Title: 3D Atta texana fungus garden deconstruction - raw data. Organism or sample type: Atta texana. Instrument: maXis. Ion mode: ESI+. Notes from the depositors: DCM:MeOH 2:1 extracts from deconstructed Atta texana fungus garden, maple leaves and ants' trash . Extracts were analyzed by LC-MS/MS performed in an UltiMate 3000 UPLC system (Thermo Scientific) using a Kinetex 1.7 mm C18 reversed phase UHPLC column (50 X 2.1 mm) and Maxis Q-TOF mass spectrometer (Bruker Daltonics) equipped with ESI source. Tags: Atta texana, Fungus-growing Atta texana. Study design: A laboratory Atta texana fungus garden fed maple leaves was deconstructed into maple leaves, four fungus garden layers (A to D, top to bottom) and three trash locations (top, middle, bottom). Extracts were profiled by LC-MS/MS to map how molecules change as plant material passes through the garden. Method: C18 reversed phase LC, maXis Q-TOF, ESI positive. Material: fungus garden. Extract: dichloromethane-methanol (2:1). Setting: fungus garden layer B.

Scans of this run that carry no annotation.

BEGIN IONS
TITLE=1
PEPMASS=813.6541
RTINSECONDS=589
294.1314 25
312.1464 22
350.1971 68
368.2078 37
424.2718 100
442.2842 30
480.3283 97
554.4036 83
555.4033 29
610.4695 34
END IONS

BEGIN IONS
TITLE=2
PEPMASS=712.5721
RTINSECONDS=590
121.0651 8
149.0600 17
167.0683 8
177.0526 10
195.0641 10
221.0454 20
239.0552 100
240.0566 15
257.0658 18
295.1200 17
END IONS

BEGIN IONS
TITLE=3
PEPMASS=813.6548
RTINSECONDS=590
294.1381 34
336.1451 33
350.1948 64
368.2121 34
396.2748 43
424.2697 100
442.2797 25
480.3355 71
554.4053 80
610.4759 23
END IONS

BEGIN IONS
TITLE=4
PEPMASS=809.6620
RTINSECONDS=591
238.0709 18
246.1483 23
290.1382 56
336.1431 100
337.1431 25
350.1947 19
392.2059 18
424.2699 49
442.2827 18
554.4053 20
END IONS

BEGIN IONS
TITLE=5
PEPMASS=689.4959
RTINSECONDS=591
133.0916 7
169.0491 7
185.1202 7
241.0703 9
466.2484 7
577.3813 47
578.3607 10
579.3925 11
687.5331 7
689.4928 100
END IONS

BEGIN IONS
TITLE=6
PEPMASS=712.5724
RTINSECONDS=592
149.0585 20
169.0468 16
195.0681 21
197.0797 18
221.0461 53
239.0542 100
241.0691 76
257.0665 19
297.1360 15
315.1480 13
END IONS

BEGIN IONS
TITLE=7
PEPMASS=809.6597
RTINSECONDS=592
244.1331 15
246.1480 43
290.1441 27
308.1455 19
316.1216 19
334.1295 19
336.1439 100
337.1470 15
354.1528 20
424.2726 28
END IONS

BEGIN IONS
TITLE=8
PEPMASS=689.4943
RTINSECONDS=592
169.0479 16
223.0600 10
241.0732 41
465.2476 13
467.2578 10
577.3771 23
578.3755 11
579.3843 54
580.3912 12
689.4967 100
END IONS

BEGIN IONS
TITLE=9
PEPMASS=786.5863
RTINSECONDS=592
184.0739 15
195.0035 4
281.1133 3
341.2973 3
449.2895 4
562.3369 4
672.4447 3
674.4658 11
784.5680 16
786.5872 100
END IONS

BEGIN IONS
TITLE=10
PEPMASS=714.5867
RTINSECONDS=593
151.0720 11
169.0497 24
195.0654 24
197.0806 27
221.0460 30
223.0585 16
239.0563 14
241.0725 100
242.0755 13
297.1371 10
END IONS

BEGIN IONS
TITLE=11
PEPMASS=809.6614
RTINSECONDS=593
169.0493 13
244.1314 22
246.1481 37
290.1384 50
318.1332 31
334.1306 13
336.1432 100
337.1457 18
354.1570 15
392.2113 15
END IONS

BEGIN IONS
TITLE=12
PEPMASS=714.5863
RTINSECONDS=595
169.0496 20
169.0876 11
179.0339 11
195.0659 31
197.0797 15
221.0440 52
223.0633 23
239.0531 26
241.0703 100
297.1354 9
END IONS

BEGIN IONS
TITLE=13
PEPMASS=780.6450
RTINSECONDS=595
279.1335 18
391.2592 100
392.2660 23
409.2711 49
410.2742 16
493.4079 11
521.3953 82
522.3959 38
651.5339 20
735.5911 29
END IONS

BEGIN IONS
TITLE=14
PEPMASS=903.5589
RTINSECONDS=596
520.2467 58
521.2421 24
591.2616 98
592.2650 64
593.2769 49
609.2657 37
624.2543 26
625.2654 23
801.4575 34
903.5566 100
END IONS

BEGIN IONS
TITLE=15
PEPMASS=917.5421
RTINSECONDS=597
474.2033 31
506.2339 35
529.2219 25
533.2160 27
534.2267 96
535.2244 49
589.2416 25
620.2600 87
621.2665 73
917.5457 100
END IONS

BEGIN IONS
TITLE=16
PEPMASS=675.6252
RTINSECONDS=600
139.1142 6
141.1662 6
145.0947 5
195.1217 5
406.2578 6
531.4119 5
541.4526 11
627.4660 5
639.5619 5
675.6198 100
END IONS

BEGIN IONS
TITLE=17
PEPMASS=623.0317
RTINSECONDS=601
125.9935 13
333.9503 18
393.9769 23
415.9753 31
455.9943 34
477.9927 34
478.9817 15
540.0078 87
558.0148 43
623.0314 100
END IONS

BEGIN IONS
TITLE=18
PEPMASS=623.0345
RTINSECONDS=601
269.9308 10
311.9471 11
413.9712 11
415.9787 23
455.9852 28
475.9960 30
477.9893 51
540.0075 100
558.0176 44
623.0287 93
END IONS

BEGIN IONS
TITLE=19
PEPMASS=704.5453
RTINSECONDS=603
190.1225 32
276.1644 18
286.1421 56
304.1516 60
322.1624 100
323.1646 13
350.1576 47
434.2912 49
462.2865 23
704.5455 43
END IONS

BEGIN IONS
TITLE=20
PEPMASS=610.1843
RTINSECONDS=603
167.0548 32
221.0869 18
239.0936 100
285.0092 53
299.0615 61
303.0202 17
355.0700 95
356.0711 54
357.0718 16
418.9980 27
END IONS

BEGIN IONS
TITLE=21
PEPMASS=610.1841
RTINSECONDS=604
167.0544 42
221.0856 27
239.0956 91
240.0962 24
285.0106 63
299.0630 68
300.0655 23
355.0685 100
356.0692 45
418.9938 20
END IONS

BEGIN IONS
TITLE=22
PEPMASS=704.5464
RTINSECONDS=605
190.1221 40
245.1169 55
276.1576 31
286.1447 73
304.1510 66
322.1633 100
323.1655 24
350.1574 67
434.2890 48
462.2842 29
END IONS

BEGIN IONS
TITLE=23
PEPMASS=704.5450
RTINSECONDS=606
190.1219 34
245.1155 24
276.1590 20
286.1431 91
304.1560 50
322.1629 100
350.1601 69
434.2887 48
462.2848 48
704.5521 29
END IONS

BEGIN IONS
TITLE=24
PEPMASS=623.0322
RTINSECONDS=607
269.9373 12
292.9201 15
331.9490 20
393.9709 30
413.9783 23
475.9877 27
477.9890 44
540.0052 88
558.0157 83
623.0300 100
END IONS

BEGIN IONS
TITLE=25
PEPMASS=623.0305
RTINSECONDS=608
289.9377 11
393.9709 31
415.9791 12
455.9954 12
457.9761 13
475.9880 28
477.9925 43
540.0055 100
558.0108 35
623.0344 68
END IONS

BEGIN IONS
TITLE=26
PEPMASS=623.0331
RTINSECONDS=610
289.9402 13
290.9272 13
351.9559 17
455.9921 22
475.9872 18
477.9878 32
478.9955 13
540.0054 75
558.0152 25
623.0351 100
END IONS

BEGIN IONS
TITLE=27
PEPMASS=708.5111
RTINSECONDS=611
439.1994 11
495.2642 64
496.2690 28
551.3258 100
552.3312 33
607.3906 61
608.3967 35
663.4491 44
664.4545 19
706.5966 11
END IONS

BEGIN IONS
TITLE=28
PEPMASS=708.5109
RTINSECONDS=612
439.2032 19
495.2654 97
496.2696 30
551.3276 100
552.3318 34
553.3352 8
607.3905 80
608.3945 32
663.4536 44
664.4555 20
END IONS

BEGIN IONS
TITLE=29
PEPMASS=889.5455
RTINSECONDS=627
539.2412 100
549.2271 8
551.2325 22
593.2789 13
594.2891 11
610.2433 13
611.2511 33
612.2515 10
615.2527 30
889.5518 29
END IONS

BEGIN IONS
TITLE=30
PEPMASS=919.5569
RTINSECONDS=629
506.2668 35
518.2286 26
535.2599 31
536.2414 27
563.2648 32
578.2886 63
591.2607 32
622.2766 52
901.5435 38
919.5560 100
END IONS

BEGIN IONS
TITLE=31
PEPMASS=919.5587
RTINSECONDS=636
531.2363 27
579.2529 36
591.2570 100
592.2625 47
593.2692 19
639.2756 42
659.2753 19
677.2857 28
885.5487 24
919.5493 31
END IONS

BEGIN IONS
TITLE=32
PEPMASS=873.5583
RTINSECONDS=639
533.2513 9
535.2499 6
565.2379 7
592.2698 33
593.2715 100
594.2747 27
595.2804 8
813.5168 12
871.5605 25
873.5579 83
END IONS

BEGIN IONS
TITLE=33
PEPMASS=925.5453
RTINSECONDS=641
539.2342 15
541.2180 20
542.2267 56
543.2327 24
597.2404 35
627.2562 34
628.2703 48
629.2794 15
907.5322 34
925.5396 100
END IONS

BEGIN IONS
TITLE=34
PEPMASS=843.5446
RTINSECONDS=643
196.1224 3
503.2436 67
504.2470 21
521.2512 11
522.2511 5
565.2452 100
566.2492 44
567.2401 7
567.2853 6
843.5364 7
END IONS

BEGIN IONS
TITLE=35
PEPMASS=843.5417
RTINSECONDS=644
503.2453 40
504.2504 20
505.2439 3
521.2475 7
522.2552 4
564.2310 4
565.2441 100
566.2448 32
567.2507 9
843.5446 9
END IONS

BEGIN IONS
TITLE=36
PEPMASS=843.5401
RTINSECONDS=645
503.2418 81
504.2495 20
505.2479 4
521.2611 11
522.2747 4
565.2452 100
566.2471 31
567.2414 6
664.6403 4
843.5407 6
END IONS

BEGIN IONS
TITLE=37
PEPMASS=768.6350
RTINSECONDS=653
137.1299 7
195.0014 7
221.0416 18
236.1256 7
239.0565 100
241.0678 7
257.0638 15
351.1765 6
369.1970 7
412.3582 8
END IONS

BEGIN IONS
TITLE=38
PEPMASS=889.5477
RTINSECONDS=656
533.2191 27
550.2191 10
561.2157 12
593.2375 100
594.2420 47
595.2469 19
610.2381 18
611.2493 47
612.2494 33
887.5720 18
END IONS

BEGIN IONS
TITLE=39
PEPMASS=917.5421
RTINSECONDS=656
517.2296 23
535.2369 15
552.2328 59
579.2242 19
595.2600 16
611.2487 17
621.2297 31
639.2454 100
640.2452 36
641.2485 22
END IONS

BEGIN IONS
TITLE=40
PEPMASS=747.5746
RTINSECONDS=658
149.1306 11
173.1270 6
179.0626 8
633.4212 7
635.4399 16
636.4656 8
744.6574 6
745.4173 9
745.5506 46
747.5775 100
END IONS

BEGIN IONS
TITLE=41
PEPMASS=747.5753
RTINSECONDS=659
189.1658 5
195.0016 10
523.3369 7
524.3256 5
633.4263 7
634.4348 5
635.4524 17
636.4604 17
745.5735 12
747.5815 100
END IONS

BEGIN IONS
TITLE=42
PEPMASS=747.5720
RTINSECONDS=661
242.0750 9
245.1199 6
349.1913 5
351.2257 5
460.1886 6
492.4307 6
525.3290 6
635.4480 14
745.5682 16
747.5709 100
END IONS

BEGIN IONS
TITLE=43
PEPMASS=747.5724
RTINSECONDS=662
195.0035 8
333.3518 7
389.2647 7
437.3319 7
521.3102 7
559.2311 7
633.4609 15
636.4648 9
745.5653 55
747.5724 100
END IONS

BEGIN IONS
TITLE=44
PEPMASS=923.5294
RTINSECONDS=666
551.1995 15
569.2211 15
595.2007 10
601.2416 8
627.2206 14
628.2252 9
645.2332 100
646.2352 38
647.2348 9
923.5319 26
END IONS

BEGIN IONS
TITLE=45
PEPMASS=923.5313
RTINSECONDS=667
551.2170 18
552.1938 11
569.2213 14
601.2512 11
627.2278 9
628.2197 11
645.2344 100
646.2275 30
647.2443 9
923.5331 48
END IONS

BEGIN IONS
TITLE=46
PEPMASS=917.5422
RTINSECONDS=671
548.2255 7
562.2485 7
607.2550 9
621.2311 34
622.2424 27
623.2419 8
639.2430 100
640.2444 58
641.2511 10
917.5392 16
END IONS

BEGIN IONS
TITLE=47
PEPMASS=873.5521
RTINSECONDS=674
503.2391 5
535.2316 45
536.2347 17
537.2269 6
594.2425 23
595.2565 100
596.2611 23
597.2664 6
871.5760 4
873.5513 56
END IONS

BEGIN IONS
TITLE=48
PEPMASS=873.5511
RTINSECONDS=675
503.2424 4
535.2325 70
536.2364 25
537.2379 5
593.2711 5
594.2493 37
595.2554 100
596.2598 38
597.2662 10
873.5527 58
END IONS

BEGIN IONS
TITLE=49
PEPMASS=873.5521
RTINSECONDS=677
480.3244 5
533.2568 8
535.2343 61
536.2361 22
593.2734 7
594.2497 23
595.2540 100
596.2554 34
597.2592 6
873.5535 44
END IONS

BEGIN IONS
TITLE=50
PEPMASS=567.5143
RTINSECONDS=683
281.2923 9
282.2794 86
283.2788 25
299.3066 23
309.3299 19
310.3120 100
311.3094 18
327.3435 18
328.3378 18
567.5123 16
END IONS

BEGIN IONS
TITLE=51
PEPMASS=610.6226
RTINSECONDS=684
281.2961 18
282.2805 84
283.2814 17
299.3071 38
300.3065 12
309.3270 26
310.3094 100
311.3121 16
327.3377 31
565.5698 11
END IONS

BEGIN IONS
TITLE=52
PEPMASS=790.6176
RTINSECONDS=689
123.1233 6
245.1552 8
420.2759 22
421.2730 12
473.2672 7
578.5264 6
719.5843 6
722.6290 100
723.6280 46
724.6351 21
END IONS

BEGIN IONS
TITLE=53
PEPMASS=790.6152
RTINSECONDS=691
167.0583 5
195.0031 4
393.3134 4
420.2682 18
421.2692 7
422.2829 5
519.0533 4
722.6234 100
723.6287 60
724.6332 6
END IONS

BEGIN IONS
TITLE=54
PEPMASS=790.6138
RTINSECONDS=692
147.9850 5
190.9016 6
321.2267 4
340.2651 5
420.2694 27
421.2833 6
477.3234 4
722.6266 100
723.6287 60
724.6297 12
END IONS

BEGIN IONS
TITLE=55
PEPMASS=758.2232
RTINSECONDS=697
167.0564 38
225.0404 27
239.0922 36
299.0623 100
300.0653 20
301.0594 19
355.0714 22
359.0307 39
415.0348 38
429.0881 27
END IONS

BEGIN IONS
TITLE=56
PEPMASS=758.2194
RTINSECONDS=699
167.0558 56
168.0556 19
225.0450 35
239.0961 63
299.0641 100
355.0813 21
359.0290 73
360.0267 33
415.0369 29
429.0911 20
END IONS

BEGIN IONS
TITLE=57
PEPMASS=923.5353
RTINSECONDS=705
551.1976 9
569.2162 14
570.2170 10
595.2105 12
622.2390 8
644.2610 16
645.2350 100
646.2295 32
647.2495 11
923.5331 52
END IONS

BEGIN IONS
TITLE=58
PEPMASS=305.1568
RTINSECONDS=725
119.9483 6
160.1135 6
205.0726 5
212.2420 9
261.9295 6
303.2281 7
305.1558 100
END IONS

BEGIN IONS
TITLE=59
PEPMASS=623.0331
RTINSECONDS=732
331.9543 14
393.9745 12
413.9776 14
415.9756 12
455.9871 17
475.9939 15
477.9891 39
540.0048 100
558.0182 28
623.0325 88
END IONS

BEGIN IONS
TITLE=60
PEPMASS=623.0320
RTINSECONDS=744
331.9537 12
393.9713 22
413.9750 15
415.9722 16
455.9869 21
475.9964 23
477.9904 41
540.0057 98
558.0163 35
623.0298 100
END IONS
